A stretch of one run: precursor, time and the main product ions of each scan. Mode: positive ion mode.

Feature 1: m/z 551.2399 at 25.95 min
data:
- mz: 81.0702
  intensity: 131
- mz: 95.0858
  intensity: 149
- mz: 109.1018
  intensity: 131
- mz: 220.9337
  intensity: 139
- mz: 232.9152
  intensity: 127
- mz: 282.2784
  intensity: 257
- mz: 288.9210
  intensity: 174
- mz: 295.3098
  intensity: 157
- mz: 296.2941
  intensity: 262
- mz: 357.1460
  intensity: 146
- mz: 471.2462
  intensity: 146
- mz: 551.2391
  intensity: 10000

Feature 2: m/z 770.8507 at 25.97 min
data:
- mz: 90.9771
  intensity: 3030
- mz: 92.1047
  intensity: 206
- mz: 158.9642
  intensity: 3721
- mz: 184.0737
  intensity: 823
- mz: 226.9512
  intensity: 10000
- mz: 294.9401
  intensity: 234
- mz: 362.9261
  intensity: 948

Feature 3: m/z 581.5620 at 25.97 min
data:
- mz: 281.2946
  intensity: 2886
- mz: 282.2786
  intensity: 10000
- mz: 299.3053
  intensity: 2859
- mz: 307.3108
  intensity: 2903
- mz: 308.2944
  intensity: 9722
- mz: 325.3205
  intensity: 2876
- mz: 563.5511
  intensity: 1191

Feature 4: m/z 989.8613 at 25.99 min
data:
- mz: 689.5941
  intensity: 2610
- mz: 705.5889
  intensity: 7153
- mz: 989.8603
  intensity: 10000

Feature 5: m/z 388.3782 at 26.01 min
data:
- mz: 89.0603
  intensity: 10000
- mz: 116.9682
  intensity: 5103
- mz: 133.0858
  intensity: 7158
- mz: 152.9891
  intensity: 428
- mz: 177.1126
  intensity: 1372
- mz: 184.8554
  intensity: 297
- mz: 195.0360
  intensity: 4316
- mz: 209.0097
  intensity: 267
- mz: 253.8295
  intensity: 279
- mz: 371.2284
  intensity: 378

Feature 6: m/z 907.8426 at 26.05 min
data:
- mz: 307.3105
  intensity: 3816
- mz: 308.2945
  intensity: 10000
- mz: 325.3210
  intensity: 4170
- mz: 589.5656
  intensity: 3037

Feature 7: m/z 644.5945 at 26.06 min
data:
- mz: 89.0603
  intensity: 1121
- mz: 133.0858
  intensity: 213
- mz: 142.0298
  intensity: 137
- mz: 174.8667
  intensity: 191
- mz: 252.2696
  intensity: 175
- mz: 264.2685
  intensity: 1752
- mz: 320.7686
  intensity: 163
- mz: 456.8249
  intensity: 177
- mz: 644.5956
  intensity: 10000

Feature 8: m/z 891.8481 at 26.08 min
data:
- mz: 307.3103
  intensity: 3970
- mz: 308.2943
  intensity: 10000
- mz: 309.3257
  intensity: 318
- mz: 310.3099
  intensity: 793
- mz: 325.3207
  intensity: 3875
- mz: 327.3358
  intensity: 358
- mz: 589.5656
  intensity: 1909
- mz: 591.5809
  intensity: 324

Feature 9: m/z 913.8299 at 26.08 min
data:
- mz: 613.5629
  intensity: 1084
- mz: 629.5579
  intensity: 8364
- mz: 913.8289
  intensity: 10000

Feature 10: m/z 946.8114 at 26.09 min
data:
- mz: 79.9262
  intensity: 226
- mz: 103.9227
  intensity: 261
- mz: 111.0603
  intensity: 266
- mz: 144.1609
  intensity: 258
- mz: 285.8202
  intensity: 272
- mz: 645.5475
  intensity: 412
- mz: 646.5424
  intensity: 1456
- mz: 662.5359
  intensity: 1146
- mz: 946.8120
  intensity: 10000

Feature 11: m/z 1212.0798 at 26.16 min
data:
- mz: 178.8950
  intensity: 179
- mz: 198.7803
  intensity: 212
- mz: 232.0092
  intensity: 176
- mz: 268.9513
  intensity: 159
- mz: 305.2945
  intensity: 222
- mz: 395.8129
  intensity: 185
- mz: 611.5468
  intensity: 1583
- mz: 629.5580
  intensity: 6665
- mz: 911.8159
  intensity: 2035
- mz: 967.6998
  intensity: 202
- mz: 1038.9694
  intensity: 192
- mz: 1071.0178
  intensity: 220
- mz: 1212.0795
  intensity: 10000

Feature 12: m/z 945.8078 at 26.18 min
data:
- mz: 76.9069
  intensity: 163
- mz: 158.9640
  intensity: 243
- mz: 226.9503
  intensity: 206
- mz: 323.2552
  intensity: 218
- mz: 362.2209
  intensity: 170
- mz: 381.3839
  intensity: 263
- mz: 415.3802
  intensity: 234
- mz: 645.5422
  intensity: 1584
- mz: 661.5389
  intensity: 1020
- mz: 712.2080
  intensity: 207
- mz: 945.8083
  intensity: 10000

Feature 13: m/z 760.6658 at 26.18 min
data:
- mz: 86.0972
  intensity: 576
- mz: 89.0599
  intensity: 463
- mz: 90.9770
  intensity: 1689
- mz: 91.0576
  intensity: 319
- mz: 158.9640
  intensity: 3135
- mz: 174.2157
  intensity: 381
- mz: 184.0732
  intensity: 10000
- mz: 216.9222
  intensity: 3691
- mz: 226.9510
  intensity: 6948
- mz: 352.8976
  intensity: 707
- mz: 384.3264
  intensity: 2656
- mz: 401.3509
  intensity: 2189
- mz: 429.0817
  intensity: 455

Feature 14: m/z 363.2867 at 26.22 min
data:
- mz: 89.0601
  intensity: 273
- mz: 90.9771
  intensity: 10000
- mz: 158.9639
  intensity: 4358
- mz: 226.9512
  intensity: 450
- mz: 321.2394
  intensity: 314
- mz: 363.2863
  intensity: 5698

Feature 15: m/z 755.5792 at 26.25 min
data:
- mz: 92.1050
  intensity: 1539
- mz: 137.0569
  intensity: 921
- mz: 139.0365
  intensity: 4771
- mz: 146.9822
  intensity: 567
- mz: 181.0467
  intensity: 961
- mz: 238.9512
  intensity: 580
- mz: 301.1411
  intensity: 1196
- mz: 306.2765
  intensity: 870
- mz: 308.2943
  intensity: 756
- mz: 365.3002
  intensity: 4585
- mz: 413.2654
  intensity: 10000
- mz: 427.3156
  intensity: 697
- mz: 429.2946
  intensity: 4214
- mz: 755.5773
  intensity: 2360

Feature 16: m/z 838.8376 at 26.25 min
data:
- mz: 90.9771
  intensity: 1604
- mz: 92.1115
  intensity: 208
- mz: 158.9640
  intensity: 2722
- mz: 226.9513
  intensity: 10000
- mz: 362.9250
  intensity: 2135
- mz: 430.9155
  intensity: 231
- mz: 838.8481
  intensity: 330

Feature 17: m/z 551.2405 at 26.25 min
data:
- mz: 95.0860
  intensity: 146
- mz: 282.2783
  intensity: 579
- mz: 296.2941
  intensity: 526
- mz: 416.2132
  intensity: 141
- mz: 551.2401
  intensity: 10000

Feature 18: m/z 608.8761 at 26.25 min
data:
- mz: 89.0603
  intensity: 646
- mz: 200.9518
  intensity: 5278
- mz: 307.3104
  intensity: 2764
- mz: 308.2935
  intensity: 10000
- mz: 309.2970
  intensity: 1885
- mz: 309.3265
  intensity: 2205
- mz: 310.3097
  intensity: 9448
- mz: 311.3125
  intensity: 372
- mz: 324.3255
  intensity: 367
- mz: 325.3211
  intensity: 2832
- mz: 326.3241
  intensity: 535
- mz: 327.3367
  intensity: 2301
- mz: 336.9269
  intensity: 449
- mz: 591.5790
  intensity: 1041

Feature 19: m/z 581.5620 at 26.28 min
data:
- mz: 92.1112
  intensity: 242
- mz: 281.2944
  intensity: 3091
- mz: 282.2787
  intensity: 10000
- mz: 299.3053
  intensity: 2595
- mz: 307.3107
  intensity: 3174
- mz: 308.2943
  intensity: 9570
- mz: 325.3205
  intensity: 2827
- mz: 563.5505
  intensity: 1342

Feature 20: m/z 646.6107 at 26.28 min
data:
- mz: 90.9768
  intensity: 249
- mz: 206.9837
  intensity: 218
- mz: 238.9987
  intensity: 994
- mz: 306.9870
  intensity: 797
- mz: 484.8875
  intensity: 232
- mz: 582.3110
  intensity: 220
- mz: 646.6073
  intensity: 10000

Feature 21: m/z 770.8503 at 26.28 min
data:
- mz: 90.9772
  intensity: 2556
- mz: 158.9637
  intensity: 3022
- mz: 184.0742
  intensity: 298
- mz: 226.9512
  intensity: 10000
- mz: 294.9388
  intensity: 201
- mz: 362.9248
  intensity: 1239
- mz: 430.9144
  intensity: 216

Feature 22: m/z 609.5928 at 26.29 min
data:
- mz: 200.9514
  intensity: 329
- mz: 307.3104
  intensity: 2710
- mz: 308.2943
  intensity: 9878
- mz: 309.3261
  intensity: 3196
- mz: 310.3099
  intensity: 10000
- mz: 325.3208
  intensity: 2944
- mz: 327.3365
  intensity: 2783
- mz: 591.5817
  intensity: 1021

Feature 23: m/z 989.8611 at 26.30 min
data:
- mz: 689.5936
  intensity: 3149
- mz: 705.5895
  intensity: 6172
- mz: 989.8603
  intensity: 10000

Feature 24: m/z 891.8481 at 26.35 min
data:
- mz: 307.3105
  intensity: 3762
- mz: 308.2944
  intensity: 10000
- mz: 309.3260
  intensity: 615
- mz: 310.3100
  intensity: 1714
- mz: 325.3209
  intensity: 3831
- mz: 327.3362
  intensity: 576
- mz: 589.5652
  intensity: 1482
- mz: 591.5815
  intensity: 633

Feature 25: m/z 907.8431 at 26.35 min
data:
- mz: 226.9514
  intensity: 239
- mz: 307.3104
  intensity: 3926
- mz: 308.2944
  intensity: 10000
- mz: 325.3210
  intensity: 4341
- mz: 571.5558
  intensity: 202
- mz: 589.5670
  intensity: 3245

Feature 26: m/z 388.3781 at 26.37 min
data:
- mz: 89.0603
  intensity: 10000
- mz: 105.0704
  intensity: 309
- mz: 116.9683
  intensity: 4395
- mz: 133.0858
  intensity: 6343
- mz: 177.1122
  intensity: 1581
- mz: 195.0364
  intensity: 3594
- mz: 371.2271
  intensity: 891

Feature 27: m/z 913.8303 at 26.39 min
data:
- mz: 613.5627
  intensity: 2397
- mz: 629.5583
  intensity: 7207
- mz: 913.8325
  intensity: 10000

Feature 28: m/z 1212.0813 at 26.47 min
data:
- mz: 111.8533
  intensity: 343
- mz: 155.0918
  intensity: 285
- mz: 251.0539
  intensity: 287
- mz: 611.5516
  intensity: 2264
- mz: 629.5589
  intensity: 7183
- mz: 911.8068
  intensity: 1516
- mz: 1132.1697
  intensity: 336
- mz: 1212.0803
  intensity: 10000

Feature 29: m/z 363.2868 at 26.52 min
data:
- mz: 89.0602
  intensity: 225
- mz: 90.9772
  intensity: 10000
- mz: 158.9639
  intensity: 4512
- mz: 226.9508
  intensity: 456
- mz: 321.2398
  intensity: 338
- mz: 363.2864
  intensity: 5098

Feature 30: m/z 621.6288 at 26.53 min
data:
- mz: 100.1125
  intensity: 635
- mz: 282.2782
  intensity: 210
- mz: 309.3260
  intensity: 1897
- mz: 310.3100
  intensity: 9961
- mz: 327.3362
  intensity: 1562
- mz: 337.3575
  intensity: 2554
- mz: 338.3413
  intensity: 10000
- mz: 355.3676
  intensity: 2218

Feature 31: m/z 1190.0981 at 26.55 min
data:
- mz: 90.9770
  intensity: 318
- mz: 92.1109
  intensity: 560
- mz: 211.1129
  intensity: 305
- mz: 266.7637
  intensity: 339
- mz: 307.3104
  intensity: 4436
- mz: 308.2944
  intensity: 10000
- mz: 325.3206
  intensity: 3853
- mz: 581.4209
  intensity: 348
- mz: 589.5647
  intensity: 4070

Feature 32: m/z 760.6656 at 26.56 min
data:
- mz: 80.9487
  intensity: 837
- mz: 86.0970
  intensity: 804
- mz: 90.9772
  intensity: 946
- mz: 117.0697
  intensity: 481
- mz: 158.9645
  intensity: 1886
- mz: 184.0731
  intensity: 10000
- mz: 216.9224
  intensity: 4839
- mz: 226.9518
  intensity: 7900
- mz: 230.7468
  intensity: 486
- mz: 304.0442
  intensity: 481
- mz: 352.8958
  intensity: 1711
- mz: 355.2982
  intensity: 517
- mz: 384.3252
  intensity: 4133
- mz: 401.3515
  intensity: 2103

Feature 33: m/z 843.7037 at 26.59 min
data:
- mz: 184.0746
  intensity: 341
- mz: 226.9517
  intensity: 450
- mz: 295.2242
  intensity: 608
- mz: 436.3976
  intensity: 354
- mz: 549.4916
  intensity: 459
- mz: 587.4660
  intensity: 1188
- mz: 589.4802
  intensity: 1615
- mz: 637.2147
  intensity: 321
- mz: 843.7042
  intensity: 10000

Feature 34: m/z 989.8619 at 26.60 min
data:
- mz: 365.3012
  intensity: 803
- mz: 647.5537
  intensity: 696
- mz: 689.5942
  intensity: 3489
- mz: 705.5887
  intensity: 5718
- mz: 989.8604
  intensity: 10000

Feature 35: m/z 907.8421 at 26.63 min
data:
- mz: 95.0858
  intensity: 245
- mz: 163.1479
  intensity: 214
- mz: 226.9511
  intensity: 317
- mz: 247.2422
  intensity: 391
- mz: 265.2523
  intensity: 673
- mz: 283.2631
  intensity: 293
- mz: 307.3106
  intensity: 4558
- mz: 308.2944
  intensity: 10000
- mz: 325.3208
  intensity: 4639
- mz: 589.5654
  intensity: 2998

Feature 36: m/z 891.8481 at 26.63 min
data:
- mz: 307.3104
  intensity: 3696
- mz: 308.2944
  intensity: 10000
- mz: 309.3262
  intensity: 967
- mz: 310.3098
  intensity: 2146
- mz: 325.3210
  intensity: 3552
- mz: 327.3372
  intensity: 947
- mz: 589.5664
  intensity: 1571
- mz: 591.5825
  intensity: 726

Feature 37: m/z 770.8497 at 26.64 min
data:
- mz: 90.9772
  intensity: 1998
- mz: 158.9639
  intensity: 3408
- mz: 226.9512
  intensity: 10000
- mz: 362.9273
  intensity: 1281

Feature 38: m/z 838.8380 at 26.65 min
data:
- mz: 90.9771
  intensity: 1447
- mz: 158.9643
  intensity: 1821
- mz: 226.9285
  intensity: 327
- mz: 226.9512
  intensity: 10000
- mz: 294.9383
  intensity: 345
- mz: 362.9263
  intensity: 1630
- mz: 430.9096
  intensity: 262
- mz: 549.4870
  intensity: 821
- mz: 838.8472
  intensity: 822

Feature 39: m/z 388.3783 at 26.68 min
data:
- mz: 87.0444
  intensity: 411
- mz: 89.0603
  intensity: 10000
- mz: 116.9683
  intensity: 5889
- mz: 133.0859
  intensity: 6045
- mz: 152.9886
  intensity: 441
- mz: 174.7894
  intensity: 327
- mz: 177.1116
  intensity: 2017
- mz: 195.0362
  intensity: 4424
- mz: 231.9106
  intensity: 287
- mz: 292.2167
  intensity: 287
- mz: 371.2242
  intensity: 375

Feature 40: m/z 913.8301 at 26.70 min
data:
- mz: 92.1055
  intensity: 149
- mz: 613.5637
  intensity: 2698
- mz: 629.5581
  intensity: 6724
- mz: 913.8289
  intensity: 10000

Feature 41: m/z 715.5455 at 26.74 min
data:
- mz: 90.9770
  intensity: 1364
- mz: 105.0703
  intensity: 1216
- mz: 107.0496
  intensity: 211
- mz: 238.9995
  intensity: 358
- mz: 251.8151
  intensity: 243
- mz: 384.3239
  intensity: 257
- mz: 386.3398
  intensity: 1107
- mz: 387.3456
  intensity: 456
- mz: 414.3726
  intensity: 298
- mz: 415.3752
  intensity: 338
- mz: 425.4735
  intensity: 221
- mz: 499.8036
  intensity: 246
- mz: 647.5585
  intensity: 10000
- mz: 702.5418
  intensity: 236

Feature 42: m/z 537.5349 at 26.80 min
data:
- mz: 129.9875
  intensity: 713
- mz: 254.2478
  intensity: 399
- mz: 281.2948
  intensity: 2314
- mz: 282.2787
  intensity: 10000
- mz: 299.3051
  intensity: 1711

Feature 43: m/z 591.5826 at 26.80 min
data:
- mz: 75.0487
  intensity: 208
- mz: 89.0603
  intensity: 961
- mz: 133.0863
  intensity: 251
- mz: 230.8531
  intensity: 280
- mz: 307.3108
  intensity: 1672
- mz: 308.2943
  intensity: 10000
- mz: 309.3255
  intensity: 1924
- mz: 310.2757
  intensity: 500
- mz: 310.3100
  intensity: 9312
- mz: 325.3201
  intensity: 1971
- mz: 327.3389
  intensity: 1963
- mz: 591.5892
  intensity: 423

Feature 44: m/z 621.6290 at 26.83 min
data:
- mz: 100.1123
  intensity: 232
- mz: 309.3260
  intensity: 2466
- mz: 310.3100
  intensity: 10000
- mz: 327.3366
  intensity: 1726
- mz: 337.3572
  intensity: 2146
- mz: 338.3412
  intensity: 9561
- mz: 355.3675
  intensity: 1991
- mz: 383.3980
  intensity: 260
- mz: 621.6288
  intensity: 238

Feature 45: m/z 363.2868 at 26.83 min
data:
- mz: 89.0604
  intensity: 221
- mz: 90.9772
  intensity: 10000
- mz: 158.9639
  intensity: 4194
- mz: 226.9506
  intensity: 468
- mz: 321.2398
  intensity: 260
- mz: 363.2864
  intensity: 4771

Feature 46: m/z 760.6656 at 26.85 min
data:
- mz: 80.9484
  intensity: 773
- mz: 86.0970
  intensity: 508
- mz: 90.9772
  intensity: 1940
- mz: 92.1055
  intensity: 750
- mz: 158.9639
  intensity: 2213
- mz: 184.0730
  intensity: 10000
- mz: 216.9226
  intensity: 5337
- mz: 226.9512
  intensity: 7886
- mz: 237.2548
  intensity: 567
- mz: 352.8961
  intensity: 1771
- mz: 361.0214
  intensity: 456
- mz: 384.3240
  intensity: 4263
- mz: 401.3523
  intensity: 2150
- mz: 518.8298
  intensity: 504

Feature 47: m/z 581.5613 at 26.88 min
data:
- mz: 281.2949
  intensity: 3071
- mz: 282.2787
  intensity: 10000
- mz: 299.3058
  intensity: 2668
- mz: 307.3105
  intensity: 2800
- mz: 308.2943
  intensity: 9688
- mz: 325.3207
  intensity: 2788
- mz: 563.5504
  intensity: 1135

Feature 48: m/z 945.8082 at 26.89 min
data:
- mz: 90.9774
  intensity: 312
- mz: 226.9499
  intensity: 269
- mz: 323.2552
  intensity: 351
- mz: 381.3813
  intensity: 453
- mz: 383.1984
  intensity: 271
- mz: 645.5424
  intensity: 2166
- mz: 661.5347
  intensity: 1111
- mz: 945.8088
  intensity: 10000

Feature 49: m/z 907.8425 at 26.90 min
data:
- mz: 226.9518
  intensity: 343
- mz: 265.2523
  intensity: 311
- mz: 283.2626
  intensity: 240
- mz: 307.3102
  intensity: 4651
- mz: 308.2943
  intensity: 10000
- mz: 325.3208
  intensity: 4451
- mz: 589.5660
  intensity: 3159

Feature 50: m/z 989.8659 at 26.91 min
data:
- mz: 83.0622
  intensity: 103
- mz: 329.7080
  intensity: 128
- mz: 365.3020
  intensity: 3171
- mz: 465.2211
  intensity: 100
- mz: 556.6523
  intensity: 124
- mz: 647.4530
  intensity: 186
- mz: 647.5571
  intensity: 2386
- mz: 689.5931
  intensity: 3745
- mz: 705.5894
  intensity: 4907
- mz: 725.4307
  intensity: 101
- mz: 790.3512
  intensity: 101
- mz: 960.1469
  intensity: 111
- mz: 989.8604
  intensity: 10000

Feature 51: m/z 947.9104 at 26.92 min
data:
- mz: 100.1126
  intensity: 4153
- mz: 117.1389
  intensity: 467
- mz: 241.0760
  intensity: 270
- mz: 273.7392
  intensity: 291
- mz: 314.6925
  intensity: 306
- mz: 330.7669
  intensity: 271
- mz: 364.3562
  intensity: 2401
- mz: 366.3673
  intensity: 507
- mz: 381.3836
  intensity: 10000
- mz: 383.3992
  intensity: 2695
- mz: 645.6265
  intensity: 5361
- mz: 647.6452
  intensity: 4812
- mz: 844.4914
  intensity: 374

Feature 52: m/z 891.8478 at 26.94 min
data:
- mz: 307.3104
  intensity: 3413
- mz: 308.2944
  intensity: 10000
- mz: 309.3272
  intensity: 938
- mz: 310.3101
  intensity: 2488
- mz: 325.3207
  intensity: 3718
- mz: 327.3358
  intensity: 1217
- mz: 589.5666
  intensity: 1808
- mz: 591.5798
  intensity: 983

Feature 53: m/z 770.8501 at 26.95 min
data:
- mz: 90.9772
  intensity: 2651
- mz: 158.9640
  intensity: 2839
- mz: 226.9513
  intensity: 10000
- mz: 294.9374
  intensity: 298
- mz: 362.9262
  intensity: 1145

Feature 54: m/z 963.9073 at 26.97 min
data:
- mz: 100.1125
  intensity: 3384
- mz: 117.1387
  intensity: 475
- mz: 364.3564
  intensity: 2791
- mz: 381.3832
  intensity: 10000
- mz: 645.6276
  intensity: 7065
- mz: 662.5435
  intensity: 493
- mz: 663.5429
  intensity: 735

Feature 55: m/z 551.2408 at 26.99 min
data:
- mz: 109.1012
  intensity: 232
- mz: 110.0299
  intensity: 118
- mz: 142.1526
  intensity: 133
- mz: 182.1769
  intensity: 151
- mz: 268.2618
  intensity: 168
- mz: 282.2798
  intensity: 280
- mz: 296.2929
  intensity: 206
- mz: 298.3464
  intensity: 178
- mz: 357.1463
  intensity: 221
- mz: 475.9607
  intensity: 142
- mz: 551.2402
  intensity: 10000

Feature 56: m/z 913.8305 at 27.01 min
data:
- mz: 92.1117
  intensity: 193
- mz: 613.5634
  intensity: 2910
- mz: 629.5582
  intensity: 5938
- mz: 913.8293
  intensity: 10000

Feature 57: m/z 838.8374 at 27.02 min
data:
- mz: 90.9772
  intensity: 1786
- mz: 158.9639
  intensity: 2671
- mz: 226.9513
  intensity: 10000
- mz: 294.9377
  intensity: 701
- mz: 362.9275
  intensity: 1796
- mz: 430.9131
  intensity: 846

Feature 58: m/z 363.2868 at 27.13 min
data:
- mz: 89.0602
  intensity: 249
- mz: 90.9772
  intensity: 10000
- mz: 158.9639
  intensity: 4207
- mz: 226.9511
  intensity: 437
- mz: 321.2405
  intensity: 398
- mz: 363.2863
  intensity: 5596

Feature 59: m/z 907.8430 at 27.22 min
data:
- mz: 226.9511
  intensity: 214
- mz: 307.3104
  intensity: 4275
- mz: 308.2945
  intensity: 10000
- mz: 325.3210
  intensity: 4285
- mz: 589.5664
  intensity: 3169

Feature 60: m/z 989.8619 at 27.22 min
data:
- mz: 100.8847
  intensity: 110
- mz: 163.1842
  intensity: 105
- mz: 211.0946
  intensity: 113
- mz: 213.8046
  intensity: 118
- mz: 230.1450
  intensity: 118
- mz: 365.3013
  intensity: 185
- mz: 408.4137
  intensity: 124
- mz: 453.7111
  intensity: 110
- mz: 689.5942
  intensity: 3831
- mz: 705.5890
  intensity: 4966
- mz: 728.2874
  intensity: 118
- mz: 989.8605
  intensity: 10000

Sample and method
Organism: Homo sapiens
MS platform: Exactive (Thermo Scientific)
Strain: HepG2
Material: hepatoma cells
Treatment: palmitate
Extract: chloroform/methanol
Title: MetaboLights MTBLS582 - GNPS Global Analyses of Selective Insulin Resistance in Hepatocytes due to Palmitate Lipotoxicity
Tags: Homo sapiens
MassIVE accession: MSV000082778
